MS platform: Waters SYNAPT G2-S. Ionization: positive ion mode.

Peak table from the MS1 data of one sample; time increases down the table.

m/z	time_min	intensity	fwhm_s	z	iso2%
985.005	6.59	1.3e3	8	-	-
1040.743	6.59	1.2e3	14	-	-
1166.771	6.59	1.2e3	14	-	-
985.692	6.60	5.7e3	7	-	-
985.433	6.60	5.3e3	4	-	-
1169.694	6.62	7.3e2	9	-	-
1040.699	6.64	1.0e3	11	-	-
1050.856	6.64	9.3e2	9	-	-
1098.072	6.64	7.8e2	12	-	-
1105.772	6.64	5.7e2	8	-	-
1101.538	6.66	1.8e3	9	-	-
1169.200	6.66	1.6e3	10	-	-
985.590	6.66	1.6e3	4	-	-
106.992	6.66	9.2e2	18	-	-
1101.129	6.67	1.9e3	6	-	-
1169.077	6.67	1.0e3	9	-	-
1039.787	6.69	1.2e3	12	-	-
1169.828	6.69	1.0e3	6	-	-
1036.719	6.69	7.6e2	13	-	-
1101.720	6.71	1.2e3	10	-	-
1040.679	6.71	1.1e3	13	-	-
1170.284	6.71	9.1e2	6	-	-
1100.896	6.71	9.0e2	16	-	-
1112.490	6.71	8.8e2	10	-	-
974.497	6.71	5.1e2	7	-	-
1100.604	6.72	1.4e3	19	-	-
1170.566	6.72	1.1e3	12	-	-
933.211	6.72	7.8e2	10	-	-
1101.548	6.75	2.3e3	17	-	-
250.178	6.75	2.2e3	5	-	-
1169.875	6.75	1.2e3	12	-	-
1169.312	6.79	9.0e2	8	3	-
368.150	6.82	5.0e3	3	-	-
336.250	6.82	1.6e3	9	-	-
131.004	6.82	8.7e2	28	-	-
995.491	6.82	6.1e2	15	-	-
1101.438	6.84	9.5e2	6	-	-
982.486	6.84	6.8e2	6	-	-
1169.508	6.86	7.0e2	7	-	-
1086.442	6.87	7.8e2	8	-	-
1166.328	6.87	7.0e2	11	-	-
105.004	6.87	4.4e2	13	-	-
1040.287	6.89	5.0e2	11	-	-
1181.767	6.91	9.6e2	6	-	-
190.945	6.94	6.3e2	14	-	-
1181.711	6.94	4.1e2	8	-	-
1040.562	6.96	4.2e2	9	-	-
984.720	6.96	3.9e2	9	-	-
144.035	6.98	4.5e2	15	-	-
241.236	6.99	2.4e3	5	-	-
984.849	6.99	7.4e2	10	-	-
141.959	6.99	4.4e2	16	-	-
131.065	6.99	4.2e2	9	-	-
334.235	7.02	2.1e3	7	-	-
1101.604	7.02	6.9e2	7	-	-
984.798	7.02	3.3e2	13	-	-
308.207	7.09	1.1e3	25	-	-
309.209	7.09	4.0e2	10	-	-
1036.899	7.11	3.7e2	7	-	-
277.216	7.14	4.4e2	6	-	-
398.241	7.19	2.0e3	4	-	-
139.988	7.19	6.2e2	80	-	-
297.146	7.19	3.5e2	14	-	-
144.992	7.21	6.2e2	65	-	-
423.234	7.21	3.6e2	9	-	-
200.238	7.23	6.6e2	4	-	-
100.957	7.23	3.3e2	18	-	-
293.173	7.29	3.2e2	11	-	-
616.460	7.31	4.9e2	6	-	-
336.251	7.34	5.8e2	13	-	-
357.206	7.34	5.4e2	4	-	-
104.009	7.36	7.4e2	69	-	-
338.266	7.38	8.0e2	5	-	-
351.255	7.38	6.2e2	11	-	-
279.233	7.41	3.9e2	15	-	-
133.064	7.41	3.6e2	16	-	-
149.014	7.41	3.4e2	14	-	-
285.204	7.48	1.0e3	4	-	-
220.919	7.50	4.4e2	17	-	-
141.984	7.50	3.4e2	8	-	-
674.505	7.51	7.0e2	5	-	-
186.185	7.51	4.7e2	8	-	-
337.235	7.53	1.4e3	6	-	-
353.209	7.53	5.7e2	7	-	-
329.316	7.58	2.3e3	3	-	-
292.225	7.58	3.2e2	13	-	-
131.064	7.59	4.6e2	16	-	-
307.188	7.61	1.9e3	9	1	-
323.162	7.61	3.9e2	11	-	-
346.310	7.63	2.1e3	5	-	-
351.257	7.63	6.8e2	16	-	-
218.155	7.63	3.3e2	6	-	-
359.240	7.64	3.2e3	4	-	-
375.214	7.64	1.7e3	3	-	-
337.259	7.64	6.2e2	3	-	-
401.237	7.64	3.4e2	48	-	-
350.254	7.68	2.6e3	23	1	-
236.164	7.68	4.4e2	5	-	-
279.231	7.68	3.6e2	21	-	-
113.964	7.68	3.3e2	6	-	-
